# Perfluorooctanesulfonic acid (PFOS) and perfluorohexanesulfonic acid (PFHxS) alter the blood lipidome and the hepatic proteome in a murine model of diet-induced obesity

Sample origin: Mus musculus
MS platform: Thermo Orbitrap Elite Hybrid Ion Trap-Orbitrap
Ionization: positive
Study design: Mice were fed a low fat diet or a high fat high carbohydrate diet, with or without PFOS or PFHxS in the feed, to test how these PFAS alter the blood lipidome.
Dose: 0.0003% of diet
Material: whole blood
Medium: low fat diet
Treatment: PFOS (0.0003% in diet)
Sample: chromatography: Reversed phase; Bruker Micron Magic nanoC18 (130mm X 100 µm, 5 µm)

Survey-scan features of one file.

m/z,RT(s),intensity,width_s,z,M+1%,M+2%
563.282,1458,8.3e2,42,2,69,-
591.300,1458,7.4e2,31,2,72,-
426.246,1460,4.7e3,10,2,35,-
448.228,1460,4.3e3,12,-,-,-
437.237,1460,2.7e3,17,2,38,-
445.750,1460,2.6e3,12,2,42,-
443.273,1460,1.9e3,12,2,48,-
360.033,1460,1.8e3,48,-,-,-
582.786,1460,1.5e3,34,2,48,-
393.225,1460,1.4e3,54,-,-,-
868.511,1460,1.3e3,19,1,49,-
382.015,1460,1.1e3,30,-,-,-
698.255,1460,7.2e2,115,-,-,-
434.759,1461,3.3e3,12,2,44,-
719.406,1461,1.3e3,16,1,44,-
580.309,1461,9.8e2,55,-,-,-
851.485,1461,8.0e2,22,-,-,-
431.225,1469,3.3e3,12,-,-,-
414.762,1469,1.8e3,8,-,-,-
406.248,1469,1.0e3,10,-,-,-
832.241,1469,7.1e2,139,-,-,-
464.150,1469,7.0e2,28,-,-,-
556.308,1473,1.4e4,13,2,54,-
564.290,1473,4.9e3,13,2,48,-
585.295,1473,1.8e3,22,2,42,-
913.521,1473,1.3e3,34,1,54,-
935.503,1473,8.3e2,29,-,-,-
761.220,1473,7.6e2,75,-,-,-
891.477,1473,7.5e2,21,-,-,-
572.276,1473,7.4e2,13,-,-,-
870.499,1473,6.9e2,54,-,-,-
564.821,1477,1.2e4,16,2,52,-
562.343,1477,8.7e3,18,2,54,-
604.800,1477,1.7e3,29,2,53,-
618.268,1477,1.5e3,28,2,76,-
635.286,1477,1.0e3,16,-,-,-
613.313,1477,1.0e3,25,-,-,-
596.287,1477,6.9e2,15,-,-,-
602.322,1478,1.5e3,22,-,-,-
593.809,1478,1.2e3,33,2,72,-
